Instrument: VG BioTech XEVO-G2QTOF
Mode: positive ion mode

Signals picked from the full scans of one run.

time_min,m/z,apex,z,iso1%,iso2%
0.41,97.970,3.9e1,-,-,-
0.82,122.925,1.7e3,-,-,-
0.97,381.079,6.9e2,-,-,-
1.07,82.029,8.7e1,-,-,-
1.08,84.043,5.7e1,-,-,-
1.25,144.100,2.2e2,-,-,-
1.37,100.037,1.4e2,-,-,-
1.37,85.025,4.8e1,-,-,-
1.38,82.029,4.5e2,-,-,-
1.38,100.042,7.3e1,-,-,-
1.43,102.053,6.7e1,-,-,-
1.46,84.044,5.8e2,-,-,-
1.62,123.054,4.3e1,-,-,-
1.63,122.068,1.0e2,-,-,-
1.74,91.052,1.4e2,-,-,-
1.81,91.052,2.4e2,-,-,-
1.81,121.065,6.3e3,1,9,-
1.81,91.055,4.4e2,-,-,-
1.81,77.039,3.9e2,-,-,-
1.82,93.070,1.0e3,1,12,-
1.82,103.054,7.4e2,1,14,-
1.84,78.045,3.4e1,-,-,-
2.05,119.048,4.5e2,-,-,-
2.06,151.075,1.2e3,1,16,-
2.06,136.050,9.9e1,-,-,-
2.06,95.051,6.0e1,-,-,-
2.06,136.052,5.3e1,-,-,-
2.07,91.053,4.6e2,1,10,-
2.21,145.029,3.2e2,-,-,-
2.21,135.043,1.6e2,-,-,-
2.21,89.041,9.1e1,-,-,-
2.21,251.139,1.4e3,-,-,-
2.21,72.081,2.0e2,-,-,-
2.22,89.038,1.1e2,-,-,-
2.23,163.039,1.3e3,-,-,-
2.23,135.045,4.1e2,-,-,-
2.23,117.033,2.2e2,-,-,-
2.23,89.107,3.4e2,-,-,-
2.24,235.116,5.2e1,-,-,-
2.30,103.054,2.0e2,-,-,-
2.31,131.050,6.5e1,-,-,-
2.42,77.038,4.3e1,-,-,-
2.42,145.028,1.0e3,-,-,-
2.42,135.043,6.8e2,-,-,-
2.42,72.080,3.9e2,-,-,-
2.42,89.036,3.4e2,-,-,-
2.42,115.089,1.1e2,-,-,-
2.43,251.139,4.2e3,1,20,-
2.43,117.034,8.6e2,1,10,-
2.43,89.107,7.1e2,1,9,-
2.43,253.150,8.5e1,-,-,-
2.44,163.039,4.6e3,1,12,1
2.44,234.113,1.2e3,-,-,-
2.44,89.040,2.7e2,-,-,-
2.44,235.122,1.6e2,-,-,-
2.44,118.033,7.4e1,-,-,-
2.50,250.126,9.3e1,-,-,-
2.51,190.049,8.9e1,-,-,-
2.66,165.094,6.5e1,-,-,-
2.70,163.038,2.4e3,1,13,-
2.70,145.028,1.0e3,1,8,-
2.70,135.044,8.0e2,-,-,-
2.70,117.033,7.8e2,-,-,-
2.71,107.048,1.3e2,-,-,-
2.72,89.039,3.2e2,-,-,-
2.82,120.056,8.4e2,-,-,-
2.82,79.054,7.5e2,-,-,-
2.82,107.086,1.5e2,-,-,-
2.83,135.080,1.5e4,1,10,-
2.83,105.069,3.6e3,-,-,-
2.83,103.054,7.0e2,-,-,-
2.83,91.053,1.7e2,-,-,-
2.84,133.063,4.4e1,-,-,-
2.84,77.039,2.1e2,-,-,-
2.85,80.056,5.2e1,-,-,-
2.86,137.085,5.9e1,-,-,-
2.86,121.058,5.6e1,-,-,-
2.88,108.059,9.3e1,-,-,-
2.97,774.246,1.0e2,-,-,-
3.04,287.055,1.9e3,-,-,-
3.04,611.164,3.7e2,-,-,-
3.10,89.038,7.8e2,-,-,-
3.16,449.109,3.4e3,-,-,-
3.16,757.223,2.7e3,1,53,-
3.23,177.055,5.3e2,-,-,-
3.24,117.034,1.8e2,-,-,-
3.39,145.025,2.3e2,-,-,-
3.39,89.041,1.3e2,-,-,-
3.40,117.032,3.5e2,-,-,-
3.40,146.030,7.0e1,-,-,-
3.41,163.039,1.1e3,-,-,-
3.41,145.029,3.0e2,-,-,-
3.41,135.044,2.9e2,-,-,-
3.55,87.095,3.9e1,-,-,-
3.57,86.096,8.2e2,-,-,-
3.57,235.181,1.3e3,-,-,-
3.57,236.177,1.4e2,-,-,-
3.75,219.148,9.0e2,-,-,-
3.75,131.049,8.0e2,-,-,-
3.75,103.055,1.5e2,-,-,-
3.76,202.123,5.5e2,-,-,-
3.90,71.051,7.6e1,-,-,-
3.90,449.117,1.5e2,-,-,-
3.92,303.050,1.5e4,1,20,-
3.92,611.162,2.7e3,1,29,7
3.92,465.103,2.1e3,1,24,-
3.92,129.052,4.3e2,-,-,-
3.92,71.048,1.0e2,-,-,-
3.92,145.047,7.9e1,-,-,-
3.93,129.054,4.1e2,-,-,-
3.97,465.097,2.6e2,-,-,-
4.18,71.049,1.0e2,-,-,-
4.19,129.054,2.6e2,-,-,-
4.19,147.067,1.8e2,-,-,-
4.19,287.055,1.2e4,1,21,3
4.19,595.166,2.1e3,1,29,12
4.19,449.107,2.0e3,1,20,-
4.19,145.048,1.1e2,-,-,-
4.20,85.028,3.3e2,-,-,-
4.20,433.110,1.2e2,-,-,-
4.21,147.062,1.5e2,-,-,-
4.21,273.099,6.0e1,-,-,-
4.22,450.101,2.2e2,-,-,-
4.37,177.053,7.0e2,-,-,-
4.49,592.298,2.9e2,-,-,-
4.52,576.295,7.3e2,-,-,-
4.58,606.275,2.0e3,-,-,-
4.58,624.285,1.5e3,-,-,-
4.58,626.277,1.5e2,-,-,-
4.59,421.163,2.0e2,-,-,-
4.62,171.080,6.0e2,-,-,-
4.62,169.087,4.3e2,-,-,-
4.62,123.082,1.0e2,-,-,-
4.62,125.063,6.6e1,-,-,-
4.63,608.282,2.2e3,1,45,-
4.63,173.098,2.0e2,-,-,-
4.63,125.094,1.9e2,-,-,-
4.63,405.190,1.8e2,-,-,-
4.64,169.082,3.9e2,-,-,-
4.64,123.076,1.5e2,-,-,-
4.71,737.329,1.7e3,-,-,-
4.83,122.027,2.0e2,-,-,-
4.99,624.284,2.3e3,-,-,-
4.99,606.275,1.3e3,-,-,-
4.99,420.181,6.7e2,-,-,-
4.99,421.187,3.3e2,-,-,-
5.00,122.025,7.1e2,-,-,-
5.00,123.082,1.7e2,-,-,-
5.00,422.187,1.6e2,-,-,-
5.00,171.080,9.4e1,-,-,-
5.01,317.181,7.9e1,-,-,-
5.03,431.238,2.6e1,-,-,-
5.24,608.291,4.3e3,-,-,-
5.24,590.279,3.0e3,-,-,-
5.24,404.200,1.6e2,-,-,-
5.24,433.238,6.6e1,-,-,-
5.26,422.199,3.9e3,-,-,-
5.26,122.027,1.9e3,-,-,-
5.27,123.082,1.5e2,-,-,-
5.40,171.088,2.7e1,-,-,-
5.45,169.085,1.8e3,-,-,-
5.45,503.263,1.3e3,1,28,-
5.45,467.247,6.9e2,-,-,-
5.45,468.244,2.0e2,-,-,-
5.45,397.132,1.6e2,-,-,-
5.46,485.255,1.0e3,1,20,-
5.46,317.175,2.1e2,-,-,-
5.46,299.165,1.9e2,-,-,-
5.46,170.092,1.4e2,-,-,-
5.47,485.242,3.0e2,1,39,-
5.47,403.228,9.2e1,-,-,-
5.49,449.234,3.5e2,-,-,-
5.49,565.201,1.2e2,-,-,-
5.50,467.239,3.1e2,-,-,-
5.50,585.214,1.7e2,-,-,-
5.50,449.207,5.9e1,-,-,-
5.51,583.220,1.0e3,-,-,-
5.51,125.061,8.5e1,-,-,-
5.59,123.080,3.1e2,-,-,-
5.73,169.086,1.3e3,-,-,-
5.79,151.071,6.6e1,-,-,-
5.83,531.210,2.4e2,-,-,-
5.83,107.088,8.1e1,-,-,-
5.85,169.085,2.2e3,-,-,-
5.85,567.227,1.9e3,1,40,20
5.85,125.097,4.5e2,-,-,-
5.85,123.080,2.5e2,-,-,-
5.85,451.249,9.7e1,-,-,-
5.85,135.081,3.9e1,-,-,-
5.86,532.206,1.0e2,-,-,-
5.86,382.141,4.7e1,-,-,-
5.87,123.082,2.2e2,-,-,-
5.87,249.125,4.1e1,-,-,-
5.89,153.093,7.3e1,-,-,-
5.89,283.175,6.0e1,-,-,-
5.89,379.118,5.7e1,-,-,-
5.90,549.204,9.8e1,-,-,-
5.90,151.077,5.1e1,-,-,-
5.91,415.223,7.8e1,-,-,-
6.03,169.085,8.3e2,-,-,-
